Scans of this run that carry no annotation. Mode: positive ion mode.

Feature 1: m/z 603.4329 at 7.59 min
278.155 64
279.193 113
280.197 79
293.206 86
294.212 74
301.131 97
331.224 1000
332.229 433
347.183 71
534.271 91

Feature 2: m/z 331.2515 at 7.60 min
301.215 961
311.257 344
329.207 1000
329.246 526

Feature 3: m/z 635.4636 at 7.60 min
279.190 337
293.174 285
312.189 153
331.224 1000
347.209 246
379.218 172
589.365 218
590.385 153
617.392 230
633.417 196

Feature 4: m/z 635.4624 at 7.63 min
226.949 271
279.195 637
293.177 373
293.205 332
331.224 288
333.167 339
589.373 1000
590.370 349
617.392 335
633.418 983

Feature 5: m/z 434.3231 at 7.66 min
167.068 695
202.168 695
226.961 866
295.109 683
318.703 647
333.250 659
334.241 890
377.207 659
380.203 1000
401.812 659

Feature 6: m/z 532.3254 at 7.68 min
88.865 985
184.049 677
192.110 677
194.126 723
254.104 769
263.127 738
298.115 677
433.110 692
504.234 754
517.224 1000

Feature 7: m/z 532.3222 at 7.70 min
147.045 433
226.952 649
253.108 883
263.129 676
278.094 1000
282.141 595
295.099 450
416.175 450
511.355 450
527.569 442

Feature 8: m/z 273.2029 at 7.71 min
109.102 170
123.116 201
133.107 184
139.110 141
161.132 166
163.147 250
189.163 1000
190.166 145
207.175 797
208.179 244

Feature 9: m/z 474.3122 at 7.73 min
98.068 738
168.065 600
169.067 600
269.052 600
293.211 1000
327.145 562
336.884 600
391.420 688
455.367 638
472.484 738

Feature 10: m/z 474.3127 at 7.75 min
192.936 1000
205.866 905
388.241 936

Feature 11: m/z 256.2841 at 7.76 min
149.132 771
165.162 1000
188.009 820
190.165 803
198.195 754
207.169 771
210.105 1000
214.017 836
221.090 803
244.138 771

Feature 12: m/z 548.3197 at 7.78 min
164.070 218
165.054 222
293.207 1000
294.210 261
306.254 225
391.215 225
452.282 299
488.256 243
545.368 285
546.366 232

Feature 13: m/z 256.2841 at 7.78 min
105.067 764
163.797 782
189.161 928
190.171 782
201.072 764
213.924 782
215.969 745
230.976 836
232.248 818
249.120 1000

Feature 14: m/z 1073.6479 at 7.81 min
548.277 1000
549.279 288
550.274 332
551.276 99
552.279 15

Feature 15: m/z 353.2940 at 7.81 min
89.943 528
133.104 1000
144.094 562
145.104 573
196.033 528
210.261 640
235.171 539
242.931 640
295.198 562
350.770 629

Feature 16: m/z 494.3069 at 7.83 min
144.936 453
171.121 469
221.106 649
293.205 477
415.240 477
466.235 445
488.231 461
491.233 438
492.237 1000
492.547 453

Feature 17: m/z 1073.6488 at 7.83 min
191.108 12
226.952 13
548.276 1000
549.279 308
550.274 244
551.279 84
552.275 22

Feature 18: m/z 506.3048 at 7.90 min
164.104 954
235.127 1000
241.110 556
293.209 861
313.981 546
374.211 546
441.302 639
453.229 556
486.828 602
504.320 629

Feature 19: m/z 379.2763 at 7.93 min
179.103 217
209.115 1000
223.130 473
225.148 158
241.142 714
247.129 272
265.144 383
266.141 130
279.157 124
311.187 154

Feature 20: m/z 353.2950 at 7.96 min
103.089 369
151.117 397
179.099 369
208.143 489
223.129 610
249.146 1000
249.198 411
251.156 333
313.748 369
351.255 794

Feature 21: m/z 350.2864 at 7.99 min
137.010 324
232.199 352
249.211 978
264.241 308
295.271 615
313.282 670
313.351 1000
314.283 527
331.304 373
331.376 445

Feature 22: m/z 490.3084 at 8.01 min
126.985 104
131.150 93
159.047 147
193.197 93
295.346 194
313.380 104
369.991 128
397.817 108
415.455 173
488.501 1000

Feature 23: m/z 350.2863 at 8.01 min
94.069 674
177.216 966
223.221 876
231.267 910
249.278 865
275.288 596
278.335 719
285.316 607
295.350 764
313.364 1000

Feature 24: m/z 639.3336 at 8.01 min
491.464 253
498.492 230
503.467 230
550.542 263
561.540 1000
562.549 659
589.553 436
590.561 348
621.591 932
622.589 247

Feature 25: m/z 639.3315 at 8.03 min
475.455 302
561.543 609
562.545 446
571.524 299
589.554 353
593.569 264
621.591 1000
622.590 322
636.747 710
637.764 485

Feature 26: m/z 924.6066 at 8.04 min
436.508 35
437.518 23
472.506 1000
473.510 356
474.505 427
475.508 134
476.509 19
922.500 29

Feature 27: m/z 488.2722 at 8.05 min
161.102 540
279.267 630
288.993 570
332.214 660
353.358 1000
357.408 560
453.381 570
465.235 550
486.254 580
486.402 620

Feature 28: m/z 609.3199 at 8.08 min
499.210 616
521.263 533
531.239 785
542.222 533
549.253 508
550.254 826
551.265 667
559.236 811
577.245 518
591.251 1000

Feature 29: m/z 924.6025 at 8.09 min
436.284 81
472.259 1000
473.262 439
474.258 383
475.257 188
539.828 61
706.380 62
758.106 71
789.984 67
922.010 319

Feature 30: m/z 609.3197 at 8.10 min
475.211 680
476.212 515
477.218 650
503.243 479
515.238 676
521.258 538
531.238 749
550.253 858
559.232 534
591.261 1000

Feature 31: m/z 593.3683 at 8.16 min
134.106 833
207.138 933
360.889 1000
363.222 900
414.236 933
463.171 767
471.232 867
532.107 800
539.265 767
590.414 850

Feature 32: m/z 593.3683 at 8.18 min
216.027 569
263.125 750
306.916 569
317.215 595
334.124 646
348.143 1000
371.238 560
590.420 939
591.382 655
591.395 827

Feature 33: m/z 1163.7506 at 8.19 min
195.114 60
301.166 57
469.251 64
483.874 63
530.598 61
593.321 1000
594.322 468
595.312 182
596.321 80
689.192 76

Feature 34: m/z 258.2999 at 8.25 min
90.051 327
109.096 436
184.973 327
187.077 333
190.172 353
207.171 481
226.132 346
239.127 353
256.263 1000
256.300 442

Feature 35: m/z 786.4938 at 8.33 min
226.946 726
301.176 601
444.231 617
587.325 570
628.335 633
629.331 836
752.426 985
754.411 1000
783.437 617
784.402 547

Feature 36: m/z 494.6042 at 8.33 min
176.022 387
183.021 370
191.113 370
220.933 1000
236.209 361
314.672 353
424.915 403
460.272 378
482.233 361
492.266 580

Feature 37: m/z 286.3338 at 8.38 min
148.964 333
157.090 358
221.156 333
246.108 352
249.771 358
254.127 395
255.121 333
258.143 407
268.314 543
284.296 1000

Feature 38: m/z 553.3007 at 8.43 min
159.116 395
189.166 427
195.135 389
207.172 611
277.216 1000
295.230 881
401.309 373
550.267 719
551.261 902
551.357 335

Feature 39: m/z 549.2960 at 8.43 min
135.080 469
157.095 490
167.140 469
195.139 1000
207.173 480
225.079 551
277.214 684
441.900 490
516.411 510
547.356 480

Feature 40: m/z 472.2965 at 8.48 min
143.052 842
165.132 858
232.132 1000
272.176 810
393.069 1000
416.187 858
436.278 921
437.262 746
446.276 858
469.535 826

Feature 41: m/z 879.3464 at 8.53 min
161.098 455
226.955 1000
270.154 382
371.143 423
424.941 463
438.311 455
494.565 423
742.876 398
750.691 382
759.213 423

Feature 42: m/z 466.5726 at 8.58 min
339.284 894
364.186 426
421.350 435
423.242 1000
430.331 451
433.258 467
434.255 410
435.299 500
463.281 418
464.285 410

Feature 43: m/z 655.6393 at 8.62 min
187.104 95
339.176 76
339.286 1000
340.288 149
345.200 105
378.887 78
466.779 85
493.220 102
609.274 80
634.340 78

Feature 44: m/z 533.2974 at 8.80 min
471.253 156
477.267 101
486.203 94
488.256 69
500.222 269
501.225 132
505.261 121
515.244 1000
516.245 436
517.247 72

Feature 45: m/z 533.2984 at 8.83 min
471.251 72
487.246 92
500.217 249
501.224 97
505.257 109
506.257 63
515.243 1000
516.246 352
517.250 85
518.229 71

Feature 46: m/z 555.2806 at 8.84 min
295.193 67
296.196 67
301.171 62
301.211 1000
302.210 105
413.345 78
480.120 43
537.221 46
552.378 45
553.254 274

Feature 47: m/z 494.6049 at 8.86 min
198.100 557
221.226 547
267.123 481
288.916 651
356.912 708
383.156 632
424.866 547
466.247 557
491.333 538
492.549 1000

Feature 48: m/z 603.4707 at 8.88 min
147.121 274
258.196 286
279.194 1000
280.191 337
296.124 268
347.215 366
402.174 280
433.308 286
488.327 291
539.902 268

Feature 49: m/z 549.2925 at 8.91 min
131.056 285
447.193 357
461.190 314
475.216 377
476.222 594
477.216 541
503.246 1000
518.824 309
521.256 817
522.260 638

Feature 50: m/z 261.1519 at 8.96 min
95.053 301
120.042 283
126.137 312
149.066 278
171.019 295
178.990 289
203.143 509
236.152 295
259.119 301
259.285 1000

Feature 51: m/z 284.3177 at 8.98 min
59.048 451
94.014 486
102.091 451
119.097 522
126.137 425
173.034 425
173.134 495
198.801 442
207.093 442
268.301 1000

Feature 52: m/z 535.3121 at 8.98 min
434.243 181
448.216 194
457.233 184
501.222 272
506.231 213
507.271 172
515.239 368
516.263 216
533.258 1000
533.365 228

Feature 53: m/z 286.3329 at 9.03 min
116.106 55
131.082 34
197.177 49
220.932 53
242.205 35
256.262 35
262.899 36
268.296 73
282.274 38
284.295 1000

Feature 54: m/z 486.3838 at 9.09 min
95.084 546
145.027 570
231.199 628
293.209 814
352.899 604
442.187 1000
468.248 628
477.195 570
483.311 651
483.540 570

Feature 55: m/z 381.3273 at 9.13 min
109.101 1000
131.007 731
158.961 791
180.984 731
221.118 716
243.940 806
255.169 806
255.289 895
273.195 731
284.993 761

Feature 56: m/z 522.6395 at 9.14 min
177.107 1000
224.111 854
240.095 728
256.298 654
272.324 764
323.231 782
336.999 873
351.140 745
466.778 782
520.587 800

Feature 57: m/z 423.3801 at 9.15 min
95.049 521
163.021 479
190.998 436
288.925 436
314.296 415
331.219 1000
353.253 426
396.850 564
421.307 458
421.454 489

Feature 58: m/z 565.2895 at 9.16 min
420.235 388
452.222 605
453.228 326
493.260 667
503.243 1000
504.259 348
521.252 363
522.257 333
537.248 663
562.871 381

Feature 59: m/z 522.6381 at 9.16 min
175.024 732
270.315 526
272.327 526
325.224 536
393.199 505
415.271 526
470.215 484
508.000 495
520.240 484
520.579 1000

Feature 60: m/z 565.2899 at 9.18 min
226.951 1000
309.240 367
362.922 560
430.909 483
477.264 320
492.210 359
498.907 328
503.242 522
522.245 320
562.370 367

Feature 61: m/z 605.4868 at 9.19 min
179.107 372
200.956 328
279.194 1000
333.202 350
336.943 328
349.234 766
350.231 336
534.742 379
583.695 372
603.415 752

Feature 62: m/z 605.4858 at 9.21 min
200.956 337
236.136 184
275.131 188
279.190 673
280.195 284
307.195 195
349.236 479
411.438 206
547.243 188
603.413 1000

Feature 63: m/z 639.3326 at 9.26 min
422.242 489
451.210 595
503.246 682
507.271 405
535.266 1000
536.273 600
552.273 880
553.278 447
579.262 615
580.258 409

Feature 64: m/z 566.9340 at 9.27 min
123.120 110
158.961 150
163.120 114
226.947 190
277.217 220
295.221 171
309.243 148
362.929 250
430.923 148
565.278 1000

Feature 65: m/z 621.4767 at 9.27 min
476.226 324
478.227 370
504.247 347
545.259 1000
546.249 370
563.261 306
564.264 416
573.245 333
577.288 470
605.272 630

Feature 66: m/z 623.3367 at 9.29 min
476.220 164
503.243 208
535.267 271
536.272 182
545.253 1000
546.257 386
564.270 412
573.247 496
574.252 142
605.269 295

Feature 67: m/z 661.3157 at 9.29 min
158.968 115
421.229 120
481.233 112
535.269 1000
536.273 456
537.267 133
557.257 225
585.244 151
602.251 135
603.246 160

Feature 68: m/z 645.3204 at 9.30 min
483.209 308
505.243 280
545.254 259
585.243 1000
586.251 731
587.257 472
613.234 430
614.251 273
641.279 259
642.285 665

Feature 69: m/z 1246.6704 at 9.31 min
545.253 15
605.271 65
606.287 19
623.285 1000
624.288 422
624.398 14
625.289 154
626.291 26
627.292 12
645.263 13

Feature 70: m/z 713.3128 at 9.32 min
585.242 182
607.236 512
608.229 205
613.244 164
614.258 147
627.256 129
645.263 1000
646.269 703
667.257 194
711.424 157

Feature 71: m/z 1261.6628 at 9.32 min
621.268 100
623.282 316
624.290 181
625.294 146
639.278 1000
640.282 339
641.282 212
642.287 114
645.265 419
646.263 280

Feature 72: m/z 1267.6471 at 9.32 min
443.256 56
625.281 66
640.061 62
645.266 1000
646.268 463
647.277 105
697.365 54
859.129 57
931.897 60
1053.593 52

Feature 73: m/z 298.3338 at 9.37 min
99.963 44
159.119 43
163.143 46
238.064 45
239.250 50
241.178 47
256.263 1000
257.266 276
258.272 67
260.148 43

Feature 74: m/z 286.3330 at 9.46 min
125.987 175
137.130 208
202.876 200
227.216 196
240.177 225
244.231 171
245.028 188
254.148 196
257.235 221
284.295 1000

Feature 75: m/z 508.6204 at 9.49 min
158.968 382
173.078 382
226.952 1000
263.121 545
301.174 732
306.894 528
347.285 415
374.284 431
387.269 415
398.173 463

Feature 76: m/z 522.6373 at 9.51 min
133.060 397
135.004 347
251.214 703
320.866 355
359.767 430
409.320 488
519.364 422
520.243 529
520.294 397
520.585 1000

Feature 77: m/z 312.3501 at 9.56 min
206.818 891
213.017 746
216.116 1000
256.779 655
272.314 673
274.084 782
310.143 691
310.307 491

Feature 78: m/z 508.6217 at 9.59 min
156.141 700
218.095 817
219.213 733
226.950 717
238.264 900
284.298 750
301.900 717
303.832 867
371.153 1000
462.291 683

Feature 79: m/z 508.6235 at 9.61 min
162.070 823
209.091 691
214.113 750
230.858 1000
306.897 927
353.133 941
360.826 795
371.163 1000
471.104 853
488.302 706

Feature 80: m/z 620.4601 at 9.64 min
342.710 230
545.255 1000
546.255 355
565.276 220
574.255 399
605.277 868
606.283 524
617.422 341
617.919 250
618.431 426

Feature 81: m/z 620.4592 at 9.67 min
293.201 151
459.198 136
499.206 167
545.258 1000
546.260 351
547.250 159
573.248 508
597.411 144
605.274 431
618.428 187

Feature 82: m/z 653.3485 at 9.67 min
226.951 144
447.901 142
479.242 261
507.281 233
537.253 158
551.268 355
552.263 158
565.287 236
566.286 1000
567.295 281

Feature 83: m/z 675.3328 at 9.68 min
529.267 377
555.234 413
565.280 288
566.287 545
569.210 284
573.242 463
584.236 856
585.238 619
587.262 1000
588.265 502

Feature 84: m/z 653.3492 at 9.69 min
479.246 494
537.252 176
551.263 416
552.264 249
565.280 386
566.290 1000
567.292 472
568.292 178
593.268 174
621.267 177

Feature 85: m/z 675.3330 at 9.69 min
529.253 327
565.275 504
566.284 388
573.248 491
574.250 400
584.241 629
585.246 292
587.261 1000
588.268 799
589.270 466

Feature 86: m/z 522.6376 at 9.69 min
173.144 517
184.886 805
198.084 644
256.307 679
270.308 1000
271.320 529
400.803 552
453.289 609
519.360 598
520.582 632

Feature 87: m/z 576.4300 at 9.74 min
226.947 628
229.146 346
306.896 410
437.182 346
511.179 314
565.369 622
573.396 391
573.447 1000
573.915 782
574.407 609

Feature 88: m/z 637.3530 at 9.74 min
158.969 258
226.951 1000
362.926 777
430.914 861
498.905 268
559.269 527
560.273 337
587.265 286
619.287 587
634.431 230

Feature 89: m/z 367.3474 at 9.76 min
119.896 683
135.116 873
150.028 651
226.959 730
230.085 683
252.872 857
298.861 635
301.175 699
330.235 667
336.302 1000

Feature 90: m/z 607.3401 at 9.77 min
263.129 278
460.229 238
461.237 294
519.293 204
547.268 1000
548.283 317
575.264 243
576.385 217
576.883 243
604.393 286

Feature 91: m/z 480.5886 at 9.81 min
135.002 582
185.930 582
198.050 595
228.265 607
256.291 582
334.821 595
367.319 1000
460.409 607
477.252 646
478.541 962

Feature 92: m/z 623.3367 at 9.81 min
279.193 388
474.235 401
477.233 520
535.271 474
545.250 1000
546.264 493
547.265 605
573.251 612
605.282 684
607.290 447

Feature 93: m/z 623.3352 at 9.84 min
486.193 397
503.251 291
545.252 905
546.248 1000
564.262 397
573.244 503
605.268 550
606.262 333
620.430 545
621.408 699

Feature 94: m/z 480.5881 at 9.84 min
111.120 657
177.115 641
242.276 766
363.920 672
370.146 672
411.115 734
445.279 688
477.356 703
478.522 1000
478.551 657

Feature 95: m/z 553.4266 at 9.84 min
254.278 1000
294.210 510
320.189 448
486.895 510
506.376 490
550.391 510
550.612 781
551.341 531
551.833 490
551.886 521

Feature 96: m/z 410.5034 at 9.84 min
175.954 712
214.250 788
235.137 923
309.249 1000
329.244 846
341.300 750
343.130 712
359.252 730
371.159 634

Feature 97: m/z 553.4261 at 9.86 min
167.091 250
217.082 245
280.959 271
342.066 340
435.233 223
469.149 229
487.308 271
550.334 303
550.627 378
551.331 1000

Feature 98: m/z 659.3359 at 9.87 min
147.999 485
275.139 567
288.916 578
439.224 588
510.200 567
527.202 804
527.267 536
544.228 557
627.257 639
628.265 1000

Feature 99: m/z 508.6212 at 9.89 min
214.839 754
232.132 677
235.134 754
301.174 708
365.308 769
373.216 692
393.005 754
441.098 754
464.449 1000
506.569 892

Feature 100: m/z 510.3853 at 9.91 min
127.152 64
226.948 101
252.878 58
308.854 53
376.757 66
442.875 52
507.305 61
507.561 66
508.364 73
508.581 1000

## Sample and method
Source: Cyanobacteria
Instrument: maXis
Preparation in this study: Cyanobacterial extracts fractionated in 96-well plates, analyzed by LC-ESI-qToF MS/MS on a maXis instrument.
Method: LC-ESI-qToF MS/MS, maXis
Study: Cyanobacteria
Repository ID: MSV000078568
